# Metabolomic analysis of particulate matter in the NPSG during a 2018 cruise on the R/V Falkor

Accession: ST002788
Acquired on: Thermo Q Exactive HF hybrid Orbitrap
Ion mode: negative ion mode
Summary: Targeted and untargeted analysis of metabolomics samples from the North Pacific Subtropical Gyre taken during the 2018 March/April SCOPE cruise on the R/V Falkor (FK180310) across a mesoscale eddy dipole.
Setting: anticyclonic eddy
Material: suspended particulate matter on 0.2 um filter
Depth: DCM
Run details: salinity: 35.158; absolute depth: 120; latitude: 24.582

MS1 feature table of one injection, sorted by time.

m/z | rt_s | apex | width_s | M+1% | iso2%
224.918 | 583 | 1.1e5 | 21 | - | -
61.036 | 584 | 8.7e4 | 7 | - | -
273.098 | 584 | 1.2e5 | 11 | - | -
119.034 | 584 | 8.2e4 | 5 | - | -
117.018 | 585 | 3.3e5 | 11 | - | -
128.034 | 585 | 1.1e5 | 33 | - | -
142.916 | 585 | 8.7e4 | 13 | - | -
110.035 | 586 | 1.5e5 | 5 | - | -
94.924 | 587 | 6.1e5 | 4 | - | -
113.923 | 587 | 3.3e5 | 4 | - | -
66.009 | 587 | 2.5e5 | 5 | - | -
127.039 | 587 | 2.2e5 | 18 | - | -
72.992 | 587 | 1.9e5 | 24 | - | -
216.089 | 587 | 8.2e4 | 8 | - | -
60.983 | 588 | 6.7e5 | 15 | - | -
128.032 | 588 | 3.3e5 | 14 | - | -
150.067 | 588 | 1.4e5 | 13 | - | -
162.066 | 588 | 1.1e5 | 11 | - | -
133.984 | 589 | 3.8e5 | 28 | - | -
60.869 | 589 | 3.7e5 | 5 | - | -
129.055 | 589 | 3.3e5 | 23 | - | -
185.081 | 589 | 1.8e5 | 20 | - | -
189.077 | 589 | 1.8e5 | 54 | - | -
263.114 | 589 | 1.1e5 | 16 | - | -
111.019 | 590 | 1.1e5 | 18 | - | -
147.067 | 591 | 1.3e5 | 12 | - | -
217.108 | 591 | 1.3e5 | 44 | - | -
249.098 | 591 | 1.2e5 | 43 | - | -
125.035 | 591 | 9.4e4 | 20 | - | -
241.108 | 591 | 8.2e4 | 7 | - | -
65.997 | 592 | 1.2e5 | 18 | - | -
178.977 | 592 | 1.1e5 | 35 | - | -
229.108 | 592 | 9.2e4 | 16 | - | -
61.017 | 593 | 3.6e5 | 11 | - | -
61.027 | 593 | 1.7e5 | 19 | - | -
96.008 | 593 | 1.3e5 | 43 | - | -
108.019 | 593 | 1.1e5 | 16 | - | -
145.061 | 594 | 2.0e5 | 18 | - | -
162.048 | 594 | 9.5e4 | 15 | - | -
60.967 | 595 | 4.2e5 | 17 | - | -
157.997 | 595 | 9.2e4 | 7 | - | -
231.087 | 596 | 2.1e5 | 49 | - | -
114.019 | 596 | 1.1e5 | 20 | - | -
227.337 | 597 | 1.4e5 | 25 | - | -
317.161 | 597 | 1.0e5 | 16 | - | -
142.916 | 597 | 9.1e4 | 16 | - | -
249.977 | 598 | 6.5e5 | 205 | - | -
267.072 | 598 | 6.3e5 | 15 | - | -
201.113 | 598 | 1.3e5 | 66 | - | -
245.103 | 598 | 1.1e5 | 75 | - | -
115.003 | 599 | 5.3e5 | 22 | - | -
101.023 | 599 | 2.7e5 | 169 | - | -
71.013 | 599 | 2.0e5 | 21 | - | -
201.077 | 599 | 1.9e5 | 44 | - | -
60.983 | 600 | 7.1e5 | 5 | - | -
378.090 | 600 | 1.2e5 | 14 | - | -
140.918 | 600 | 1.1e5 | 33 | - | -
127.896 | 600 | 1.0e5 | 47 | - | -
151.039 | 600 | 1.0e5 | 9 | - | -
180.030 | 600 | 9.1e4 | 37 | - | -
257.939 | 601 | 3.2e5 | 15 | - | -
237.124 | 601 | 1.3e5 | 21 | - | -
143.034 | 601 | 9.0e4 | 7 | - | -
61.009 | 602 | 1.2e5 | 12 | - | -
60.870 | 603 | 4.8e5 | 10 | - | -
143.070 | 603 | 3.7e5 | 82 | - | -
363.079 | 603 | 1.3e5 | 14 | - | -
155.070 | 603 | 1.2e5 | 39 | - | -
379.083 | 604 | 2.5e5 | 9 | - | -
375.119 | 604 | 1.9e5 | 11 | - | -
275.114 | 604 | 8.9e4 | 14 | - | -
391.123 | 604 | 2.6e5 | 10 | - | -
152.034 | 604 | 9.4e4 | 10 | - | -
187.061 | 605 | 2.2e5 | 33 | - | -
215.092 | 605 | 1.9e5 | 84 | - | -
168.004 | 605 | 1.1e5 | 54 | - | -
91.029 | 606 | 4.7e5 | 5 | - | -
108.936 | 606 | 4.5e5 | 67 | - | -
159.066 | 606 | 4.4e5 | 53 | - | -
136.051 | 606 | 3.7e5 | 5 | - | -
148.051 | 606 | 3.0e5 | 5 | - | -
171.067 | 606 | 2.9e5 | 13 | - | -
125.899 | 606 | 2.8e5 | 38 | - | -
118.040 | 606 | 2.7e5 | 8 | - | -
134.035 | 606 | 2.6e5 | 5 | - | -
163.062 | 606 | 2.6e5 | 12 | - | -
121.051 | 606 | 2.6e5 | 5 | - | -
352.146 | 606 | 2.5e5 | 13 | - | -
130.040 | 606 | 2.3e5 | 4 | - | -
105.045 | 606 | 2.2e5 | 5 | - | -
120.056 | 606 | 2.1e5 | 12 | - | -
107.024 | 606 | 2.0e5 | 5 | - | -
162.067 | 606 | 1.6e5 | 4 | - | -
93.008 | 606 | 1.4e5 | 7 | - | -
125.035 | 606 | 1.2e5 | 15 | - | -
147.067 | 606 | 1.0e5 | 6 | - | -
291.145 | 606 | 8.9e4 | 47 | - | -
99.019 | 606 | 8.7e4 | 27 | - | -
257.103 | 606 | 8.2e4 | 13 | - | -
82.029 | 607 | 3.7e5 | 4 | - | -
